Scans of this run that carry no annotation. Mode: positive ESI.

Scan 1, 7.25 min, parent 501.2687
[174.051 4]
[190.032 13]
[205.054 100]
[206.124 11]
[371.108 4]
[464.206 5]
[465.194 8]
[467.056 4]
[478.531 4]
[481.259 21]
[482.199 14]
[483.113 91]
[484.052 20]
[485.142 14]

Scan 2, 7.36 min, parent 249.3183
[105.116 5]
[110.022 11]
[135.117 19]
[145.178 7]
[158.097 15]
[161.126 15]
[163.131 5]
[165.062 7]
[171.835 4]
[173.061 40]
[174.074 51]
[175.021 36]
[177.065 7]
[179.090 21]
[188.112 7]
[189.171 9]
[190.081 100]
[191.087 45]
[192.052 9]
[193.076 19]
[198.084 5]
[201.938 5]
[203.036 28]
[204.121 5]
[205.134 87]
[205.956 12]
[206.120 23]
[207.074 38]
[217.045 7]
[219.140 24]
[221.102 36]
[222.117 8]
[231.128 74]
[232.990 13]
[234.065 75]
[234.991 8]

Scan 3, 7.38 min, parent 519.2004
[271.036 100]
[272.006 18]
[297.177 4]
[315.114 4]
[330.181 8]
[349.329 4]
[358.123 8]
[374.991 7]
[402.153 7]
[403.131 5]
[405.131 7]
[406.014 7]
[428.049 12]
[431.955 5]
[433.871 7]
[441.243 5]
[455.136 11]
[472.091 4]
[473.980 6]
[475.013 6]
[476.088 5]
[483.088 8]
[484.105 6]
[487.862 6]
[494.428 6]
[499.908 7]
[500.182 19]
[500.326 7]
[500.819 10]
[501.277 11]
[501.758 5]
[502.123 11]
[503.221 11]

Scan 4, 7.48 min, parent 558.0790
[457.088 6]
[468.049 4]
[469.127 5]
[470.060 100]
[471.045 40]
[472.062 11]
[482.066 7]
[483.106 4]
[496.080 12]
[512.055 13]
[513.131 9]
[514.079 44]
[515.063 15]
[539.306 5]
[540.006 24]
[540.934 6]
[541.121 5]

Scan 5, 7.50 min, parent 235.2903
[121.130 10]
[131.049 8]
[132.089 4]
[151.022 8]
[159.045 10]
[160.166 5]
[161.022 6]
[163.113 21]
[165.076 34]
[174.115 4]
[175.071 7]
[176.029 7]
[186.209 4]
[189.016 28]
[191.105 100]
[192.032 9]
[193.048 29]
[203.006 5]
[207.052 71]
[217.030 47]
[218.030 5]
[220.051 51]
[221.052 6]

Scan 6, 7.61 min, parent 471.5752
[215.133 4]
[251.116 4]
[271.111 5]
[287.167 4]
[293.074 7]
[329.121 8]
[331.167 5]
[341.171 9]
[355.163 10]
[356.224 4]
[359.197 6]
[381.186 5]
[401.118 10]
[411.165 4]
[412.236 5]
[413.262 4]
[417.141 5]
[435.221 28]
[436.222 8]
[453.198 100]
[454.178 25]

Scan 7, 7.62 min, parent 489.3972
[250.987 5]
[271.168 7]
[287.227 5]
[313.143 5]
[329.168 6]
[355.148 5]
[359.164 5]
[399.158 4]
[401.121 7]
[419.160 12]
[435.247 10]
[453.192 38]
[454.184 11]
[455.159 5]
[471.198 100]
[472.197 27]
[473.185 4]

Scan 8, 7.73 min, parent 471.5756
[347.166 100]
[435.193 8]
[437.292 6]
[452.041 5]
[453.241 24]
[454.210 6]
[455.221 12]

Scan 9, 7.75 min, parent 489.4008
[190.993 10]
[192.994 9]
[237.001 10]
[238.987 21]
[257.051 24]
[341.958 35]
[343.049 15]
[344.272 7]
[366.234 8]
[382.119 11]
[395.052 34]
[396.052 13]
[400.034 14]
[401.096 9]
[409.101 17]
[410.073 14]
[411.091 8]
[413.088 12]
[418.185 7]
[425.141 8]
[427.129 8]
[428.105 12]
[429.116 100]
[430.089 25]
[443.121 11]
[444.104 36]
[445.109 47]
[446.103 13]
[447.149 13]
[451.271 10]
[453.205 10]
[469.248 33]
[470.095 27]
[471.230 55]
[472.226 12]
[473.068 13]

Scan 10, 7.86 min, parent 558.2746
[457.054 8]
[470.044 100]
[471.056 39]
[472.038 8]
[482.023 7]
[494.920 4]
[496.026 10]
[497.135 4]
[514.052 35]
[515.030 12]
[540.037 19]
[541.039 10]

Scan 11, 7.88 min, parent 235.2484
[121.106 5]
[131.080 4]
[157.990 5]
[158.980 7]
[160.105 5]
[163.112 19]
[165.043 24]
[173.118 9]
[176.134 12]
[177.010 4]
[189.140 36]
[189.832 8]
[190.100 15]
[191.129 58]
[192.080 10]
[193.094 27]
[205.251 8]
[207.084 100]
[208.099 7]
[215.867 4]
[216.999 47]
[217.986 13]
[220.027 47]
[220.999 4]

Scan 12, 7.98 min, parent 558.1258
[457.047 7]
[468.030 6]
[470.063 100]
[471.048 38]
[472.124 9]
[482.006 11]
[496.085 9]
[497.096 5]
[512.137 5]
[514.053 59]
[515.019 18]
[516.008 6]
[538.258 4]
[539.132 4]
[539.993 20]
[541.055 13]

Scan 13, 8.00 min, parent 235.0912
[131.991 5]
[135.111 9]
[142.960 5]
[147.116 5]
[152.178 4]
[159.181 16]
[163.138 7]
[165.037 15]
[170.960 5]
[173.137 4]
[175.072 5]
[176.077 15]
[189.080 34]
[190.013 8]
[191.081 100]
[192.014 17]
[193.051 42]
[205.079 27]
[207.079 73]
[208.064 8]
[216.996 24]
[217.167 4]
[218.084 10]
[220.042 36]

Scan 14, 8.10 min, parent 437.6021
[261.200 5]
[267.209 13]
[273.076 4]
[293.217 6]
[303.091 100]
[304.097 16]
[305.173 5]
[317.065 5]
[321.224 6]
[351.091 6]
[354.206 4]
[363.171 8]
[367.279 5]
[375.058 7]
[377.134 9]
[391.202 5]
[395.088 5]
[396.892 7]
[403.172 6]
[409.276 9]
[417.199 4]
[418.191 5]
[419.175 17]
[420.297 6]
[421.210 24]

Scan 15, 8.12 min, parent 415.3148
[117.086 4]
[119.138 100]
[120.163 10]
[127.046 7]
[133.058 12]
[247.026 6]
[277.059 11]
[279.140 7]
[295.066 31]
[397.118 14]

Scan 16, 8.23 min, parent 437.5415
[211.192 8]
[229.106 6]
[243.087 6]
[245.129 7]
[253.095 8]
[265.145 8]
[266.171 6]
[267.136 15]
[268.148 95]
[269.174 23]
[279.108 8]
[283.145 25]
[287.016 6]
[291.121 8]
[303.081 17]
[307.115 6]
[309.111 8]
[337.146 10]
[351.183 7]
[361.160 8]
[362.182 6]
[363.199 7]
[377.209 6]
[379.182 6]
[389.194 7]
[391.174 15]
[393.110 8]
[394.035 7]
[401.220 23]
[407.204 34]
[408.276 9]
[409.222 42]
[410.237 8]
[419.218 100]
[420.208 30]
[421.250 6]

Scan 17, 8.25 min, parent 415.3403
[119.133 100]
[133.060 23]
[179.116 9]
[217.053 9]
[221.116 9]
[225.053 9]
[226.960 26]
[229.052 11]
[247.067 9]
[258.952 9]
[275.959 8]
[282.002 15]
[286.082 10]
[295.056 39]
[308.071 11]
[310.071 15]
[311.181 8]
[312.264 10]
[315.120 14]
[342.124 10]
[351.077 13]
[352.132 19]
[367.985 11]
[369.004 12]
[370.279 17]
[371.031 8]
[371.300 9]
[375.681 9]
[379.429 9]
[386.241 11]
[396.131 39]
[396.320 13]
[397.174 39]
[398.111 9]
[404.996 10]
[413.116 9]

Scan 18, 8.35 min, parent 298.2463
[125.114 10]
[133.109 6]
[135.087 7]
[137.134 8]
[139.035 8]
[147.099 6]
[149.134 9]
[151.108 4]
[153.150 11]
[155.044 5]
[161.070 8]
[163.154 6]
[165.141 11]
[167.154 5]
[170.176 5]
[171.179 5]
[175.154 8]
[179.158 17]
[180.024 36]
[181.060 6]
[189.159 6]
[193.198 13]
[197.131 5]
[207.129 4]
[221.185 7]
[245.203 70]
[246.216 20]
[253.133 8]
[261.244 6]
[263.195 100]
[264.251 13]
[278.147 6]
[279.185 63]
[280.126 85]
[281.215 41]

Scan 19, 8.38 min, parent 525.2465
[229.061 11]
[275.092 13]
[330.834 8]
[366.209 12]
[394.056 10]
[397.068 15]
[411.034 11]
[425.033 19]
[437.011 11]
[444.958 9]
[449.328 10]
[454.109 17]
[457.920 8]
[462.098 9]
[464.938 9]
[466.166 13]
[479.078 9]
[479.898 13]
[480.244 19]
[481.119 100]
[482.028 16]
[482.220 12]
[482.951 12]
[488.102 18]
[489.091 9]
[495.207 9]
[495.434 10]
[500.986 9]
[502.722 14]
[505.982 28]
[506.314 17]
[507.163 87]
[508.044 19]
[508.285 10]
[509.235 25]
[513.338 13]

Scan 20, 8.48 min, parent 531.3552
[156.986 9]
[187.109 5]
[212.104 8]
[220.054 21]
[221.236 10]
[235.147 83]
[236.170 24]
[237.119 11]
[243.077 35]
[244.005 8]
[245.052 6]
[248.116 4]
[261.037 8]
[277.093 10]
[279.085 16]
[280.054 6]
[294.938 9]
[296.085 4]
[307.059 70]
[308.057 12]
[335.241 5]
[395.094 7]
[397.151 50]
[398.054 14]
[411.122 100]
[412.065 33]
[413.099 5]

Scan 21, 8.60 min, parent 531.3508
[217.170 6]
[220.122 22]
[235.134 85]
[235.993 5]
[237.116 12]
[243.037 47]
[244.023 5]
[246.963 4]
[261.115 12]
[277.223 7]
[307.080 77]
[307.950 5]
[315.204 5]
[334.950 9]
[370.148 5]
[396.178 5]
[397.038 51]
[397.207 16]
[397.990 35]
[411.158 100]
[412.218 27]
[413.192 6]
[415.146 15]
[438.148 5]
[443.306 5]
[451.711 5]
[452.900 6]
[467.230 6]
[468.022 16]
[469.051 91]
[470.041 29]
[486.087 5]
[512.212 13]
[513.146 18]
[516.997 7]
[518.044 20]

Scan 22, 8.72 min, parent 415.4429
[117.116 4]
[119.082 100]
[120.143 12]
[127.078 4]
[133.064 25]
[246.970 8]
[277.103 11]
[279.060 6]
[295.086 42]
[296.031 6]
[397.168 17]

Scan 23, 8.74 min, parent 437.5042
[132.991 4]
[161.207 5]
[183.024 4]
[227.280 12]
[229.083 7]
[233.052 8]
[259.124 9]
[269.198 4]
[273.050 6]
[277.026 5]
[303.066 100]
[304.115 10]
[322.178 6]
[347.064 6]
[357.209 4]
[367.142 4]
[377.214 9]
[391.922 4]
[392.290 7]
[393.196 8]
[403.148 5]
[419.189 10]
[420.149 8]
[421.241 49]
[422.274 5]

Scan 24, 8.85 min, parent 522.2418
[407.243 7]
[434.118 7]
[437.140 15]
[463.172 7]
[464.152 4]
[477.896 5]
[479.056 9]
[480.037 6]
[489.052 4]
[490.088 4]
[493.204 8]
[494.161 4]
[503.283 12]
[503.990 10]
[505.178 7]
[506.033 5]
[506.960 100]
[507.996 33]
[509.000 9]

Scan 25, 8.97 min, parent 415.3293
[119.095 100]
[120.111 11]
[127.050 8]
[133.091 15]
[258.993 4]
[277.049 10]
[279.093 7]
[295.054 40]
[397.151 17]

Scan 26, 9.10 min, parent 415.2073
[119.099 100]
[120.060 6]
[127.027 5]
[133.068 24]
[247.040 10]
[258.939 4]
[271.174 9]
[277.069 8]
[279.063 8]
[295.061 37]
[296.013 4]
[395.143 5]
[396.315 4]
[397.141 19]
[398.132 6]

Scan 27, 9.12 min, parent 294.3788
[123.102 5]
[133.125 10]
[137.091 4]
[151.115 6]
[157.069 7]
[163.201 5]
[165.154 6]
[178.056 6]
[179.146 5]
[180.169 5]
[193.085 8]
[199.053 7]
[201.197 5]
[209.164 7]
[217.106 9]
[219.075 6]
[221.121 9]
[226.928 8]
[229.115 7]
[237.155 5]
[246.961 4]
[247.272 9]
[248.294 5]
[249.110 6]
[251.132 4]
[258.118 7]
[259.147 25]
[264.268 14]
[270.828 5]
[275.260 14]
[276.212 48]
[277.192 100]
[278.165 5]
[279.239 8]
[292.877 6]

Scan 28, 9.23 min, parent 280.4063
[121.159 7]
[123.148 6]
[133.154 6]
[135.174 8]
[137.132 6]
[147.171 6]
[149.138 7]
[151.142 4]
[161.145 8]
[163.153 8]
[165.197 9]
[175.146 10]
[179.196 8]
[180.059 8]
[189.184 6]
[217.144 4]
[245.226 89]
[246.204 10]
[263.212 100]
[264.194 9]

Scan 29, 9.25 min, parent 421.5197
[187.109 16]
[221.046 14]
[229.054 25]
[253.022 19]
[263.047 11]
[265.198 15]
[266.242 13]
[283.113 13]
[289.047 12]
[289.803 13]
[293.087 15]
[303.130 20]
[320.286 23]
[321.142 12]
[323.128 12]
[324.379 22]
[335.097 15]
[339.148 36]
[340.134 16]
[348.223 36]
[349.222 40]
[350.199 16]
[351.126 17]
[361.351 14]
[362.185 35]
[363.257 38]
[375.111 28]
[381.932 16]
[385.116 26]
[387.207 12]
[393.221 41]
[402.095 46]
[403.232 100]
[404.120 21]
[404.322 28]
[405.294 22]

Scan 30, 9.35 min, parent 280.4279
[121.159 6]
[133.108 6]
[135.137 8]
[137.154 4]
[147.117 8]
[149.173 6]
[151.140 5]
[161.130 10]
[163.159 7]
[165.158 7]
[175.170 7]
[179.160 7]
[180.079 10]
[189.184 7]
[217.220 5]
[245.206 85]
[246.212 13]
[263.215 100]
[264.191 17]

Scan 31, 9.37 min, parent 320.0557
[122.085 5]
[134.114 5]
[182.991 6]
[190.109 8]
[190.959 9]
[208.116 6]
[219.005 18]
[219.973 21]
[220.260 10]
[225.116 6]
[226.928 5]
[240.866 5]
[257.116 6]
[259.178 15]
[261.709 8]
[272.128 36]
[273.087 14]
[273.865 7]
[274.057 11]
[274.283 6]
[276.303 6]
[277.991 8]
[282.286 54]
[290.069 100]
[291.084 23]
[297.760 7]
[300.135 48]
[300.345 11]
[301.033 15]
[302.164 18]
[303.323 11]
[309.142 8]
[309.839 6]

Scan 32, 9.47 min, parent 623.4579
[351.051 9]
[369.167 34]
[370.098 7]
[423.179 100]
[424.213 21]
[441.158 16]
[477.258 39]
[478.212 11]
[495.219 49]
[496.207 8]
[543.004 4]
[551.126 70]
[552.161 25]
[553.163 4]
[569.159 66]
[570.160 33]
[571.118 6]
[621.323 5]

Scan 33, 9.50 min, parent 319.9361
[136.178 9]
[161.968 29]
[165.139 13]
[182.116 13]
[188.116 12]
[191.178 12]
[209.022 13]
[218.018 11]
[219.081 25]
[226.147 9]
[245.151 9]
[249.129 23]
[258.209 14]
[263.115 10]
[265.208 8]
[272.072 10]
[273.225 12]
[275.077 12]
[277.804 8]
[282.292 26]
[290.042 100]
[291.209 9]
[291.990 8]
[294.897 10]
[295.679 10]
[300.238 76]
[301.133 24]
[318.154 25]

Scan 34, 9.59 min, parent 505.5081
[299.135 85]
[300.160 14]
[348.094 12]
[349.118 100]
[350.097 17]
[351.194 7]

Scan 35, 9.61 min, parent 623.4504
[282.015 26]
[331.018 37]
[349.231 41]
[353.994 31]
[369.118 34]
[423.213 100]
[438.112 27]
[477.234 71]
[478.148 36]
[480.077 39]
[493.145 29]
[495.144 61]
[551.146 77]
[552.204 31]
[560.005 40]
[561.991 32]
[563.257 26]
[569.147 64]
[575.642 27]
[576.098 41]
[576.952 40]
[577.880 34]
[578.421 26]
[579.217 34]
[581.688 32]
[592.257 34]
[595.131 34]
[604.237 80]
[604.522 37]
[605.256 68]
[606.173 31]
[607.168 47]
[612.996 42]
[614.930 27]
[621.389 78]
[621.896 30]

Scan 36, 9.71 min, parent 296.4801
[170.130 6]
[243.196 14]
[261.187 17]
[262.209 4]
[279.214 100]
[280.201 19]

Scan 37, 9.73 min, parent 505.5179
[255.174 7]
[299.150 57]
[300.200 7]
[305.110 6]
[332.071 5]
[348.082 11]
[349.139 100]
[350.118 17]
[351.140 7]
[461.226 5]
[486.340 6]
[487.180 7]
[488.186 8]
[489.196 4]

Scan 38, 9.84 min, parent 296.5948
[121.125 5]
[233.260 6]
[243.172 13]
[261.183 21]
[277.202 23]
[278.243 10]
[279.208 100]
[280.227 18]

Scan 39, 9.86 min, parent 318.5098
[117.084 18]
[128.084 46]
[131.021 18]
[131.991 21]
[134.999 48]
[203.174 74]
[211.053 16]
[218.147 33]
[236.930 24]
[259.018 66]
[266.740 18]
[270.178 19]
[270.945 44]
[272.949 54]
[274.116 35]
[275.866 18]
[282.256 80]
[286.958 28]
[288.209 19]
[289.742 22]
[290.070 27]
[295.930 24]
[298.116 19]
[298.337 36]
[299.315 88]
[300.066 36]
[301.141 100]
[302.021 16]
[306.054 51]

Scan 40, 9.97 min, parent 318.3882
[105.142 10]
[134.116 11]
[151.022 19]
[162.032 56]
[174.835 17]
[207.084 12]
[215.209 10]
[220.022 22]
[227.146 18]
[233.147 19]
[236.951 20]
[239.180 17]
[244.951 18]
[260.209 19]
[260.928 18]
[262.085 68]
[271.003 18]
[274.178 26]
[281.060 19]
[290.117 100]
[293.928 38]
[294.741 24]
[299.218 17]
[299.948 23]
[301.151 11]

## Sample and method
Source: Fungi
Instrument: amaZon X
Preparation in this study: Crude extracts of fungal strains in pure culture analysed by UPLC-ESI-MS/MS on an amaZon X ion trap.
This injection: setting: root endosphere isolate; material: crude extract of pure fungal culture; method: UPLC-ESI-MS/MS, amaZon X
Study: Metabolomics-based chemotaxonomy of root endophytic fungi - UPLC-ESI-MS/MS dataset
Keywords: Endophytes, Fungi
Repository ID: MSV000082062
